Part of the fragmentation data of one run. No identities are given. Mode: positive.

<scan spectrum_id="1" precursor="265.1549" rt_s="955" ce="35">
<masses>89.127 98.055 114.156 152.151 177.117 206.161 248.134 256.075</masses>
<heights>7.9 3.5 12.6 6.6 74.6 20.9 100.0 6.5</heights>
</scan>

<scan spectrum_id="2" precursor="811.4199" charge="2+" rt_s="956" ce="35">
<masses>666.473 680.245 680.936 722.829 723.614 736.938 737.933 788.529 793.973 802.115 995.372 1066.479 1164.794 1165.562 1166.507 1221.584 1222.492</masses>
<heights>11.7 41.0 11.4 7.9 3.6 100.0 3.2 18.1 7.6 3.0 3.4 5.0 8.7 11.9 3.5 3.2 6.9</heights>
</scan>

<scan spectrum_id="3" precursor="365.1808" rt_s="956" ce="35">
<masses>139.023 185.119 203.198 234.216 236.180 250.137 251.169 252.159 263.938 276.119 292.847 300.331 302.847 316.304 321.268 323.214 329.125 334.059 337.060 342.425 343.682 347.223 348.180 349.068 349.897 353.996 355.302 357.408</masses>
<heights>7.8 26.6 48.6 12.0 6.6 12.4 16.3 19.6 12.7 14.6 6.6 6.7 6.8 8.9 8.4 10.7 8.2 12.9 22.6 32.1 11.0 100.0 99.1 23.3 8.5 21.9 44.9 34.7</heights>
</scan>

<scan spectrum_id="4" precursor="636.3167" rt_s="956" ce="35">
<masses>222.139 384.275 474.278 618.256 619.326</masses>
<heights>16.5 9.7 100.0 3.0 4.3</heights>
</scan>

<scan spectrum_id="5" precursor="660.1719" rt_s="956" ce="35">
<masses>207.107 208.051 211.084 219.075 236.117 264.072 274.159 297.173 321.055 322.079 339.072 347.005 365.162 393.056 404.961 428.031 450.394 468.075 513.107 531.045 567.231 578.952 585.188 642.048 643.255</masses>
<heights>8.6 3.5 3.2 3.6 7.3 100.0 5.0 5.5 4.2 5.3 8.2 4.7 3.5 30.7 3.1 8.7 3.4 23.3 6.3 61.3 3.5 4.8 52.7 16.6 5.2</heights>
</scan>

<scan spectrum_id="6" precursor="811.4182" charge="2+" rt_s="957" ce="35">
<masses>666.485 680.229 681.032 722.845 723.477 728.289 736.783 737.463 788.530 793.505 794.282 802.216 995.343 1065.415 1066.426 1164.499 1165.515 1166.501 1221.718 1222.548</masses>
<heights>12.9 52.5 15.3 11.5 6.0 7.3 100.0 36.3 25.5 6.9 3.7 3.7 3.7 3.8 6.7 6.5 18.4 6.1 4.1 6.4</heights>
</scan>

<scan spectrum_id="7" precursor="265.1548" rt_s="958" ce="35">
<masses>114.112 115.107 152.189 177.106 206.136 248.116 256.201</masses>
<heights>12.9 9.7 8.6 77.7 21.5 100.0 20.5</heights>
</scan>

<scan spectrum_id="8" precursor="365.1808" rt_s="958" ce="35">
<masses>184.921 203.168 209.211 236.222 250.175 251.108 252.256 257.086 260.137 264.160 291.155 293.143 300.868 308.972 310.121 317.654 327.668 329.178 331.318 333.303 334.964 347.116 348.291 349.307 351.302 354.130 356.044 356.812</masses>
<heights>42.9 37.5 12.3 8.4 23.3 18.3 27.0 12.2 11.0 8.9 11.2 16.7 17.4 9.0 24.0 11.4 20.5 12.4 10.9 12.1 9.0 100.0 85.3 16.1 8.7 17.9 30.1 84.1</heights>
</scan>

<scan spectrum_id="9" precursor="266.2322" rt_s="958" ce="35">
<masses>89.096 114.137 116.152 153.073 177.061 178.081 202.071 206.132 207.175 218.182 220.121 238.054 248.026 249.146 257.096 257.906</masses>
<heights>3.3 10.3 5.5 6.3 28.0 58.9 16.9 5.3 24.7 3.6 8.6 27.8 19.1 100.0 12.8 3.1</heights>
</scan>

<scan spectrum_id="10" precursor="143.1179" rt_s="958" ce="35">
<masses>71.060 102.094 120.052 125.036</masses>
<heights>5.5 54.1 3.1 100.0</heights>
</scan>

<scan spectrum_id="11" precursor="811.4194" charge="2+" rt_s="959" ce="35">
<masses>666.260 667.060 680.206 680.947 722.953 727.869 736.729 737.371 738.015 788.475 793.351 794.157 802.098 995.479 1065.346 1066.552 1164.471 1165.543 1166.514 1222.486</masses>
<heights>15.1 3.5 41.5 18.3 18.8 3.5 100.0 38.3 3.9 25.3 5.7 7.7 3.7 4.8 3.9 7.9 8.5 22.6 4.5 10.5</heights>
</scan>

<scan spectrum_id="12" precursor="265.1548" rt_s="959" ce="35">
<masses>114.139 115.151 152.156 177.083 206.203 248.157 256.229</masses>
<heights>15.2 9.0 9.3 84.7 24.2 100.0 34.3</heights>
</scan>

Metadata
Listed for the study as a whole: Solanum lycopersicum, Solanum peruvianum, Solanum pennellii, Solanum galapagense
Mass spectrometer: LTQ-FT (Thermo Fisher Scientific)
This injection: tissue: fruit; cultivar: LA1777; organism: Solanum habrochaites
Project: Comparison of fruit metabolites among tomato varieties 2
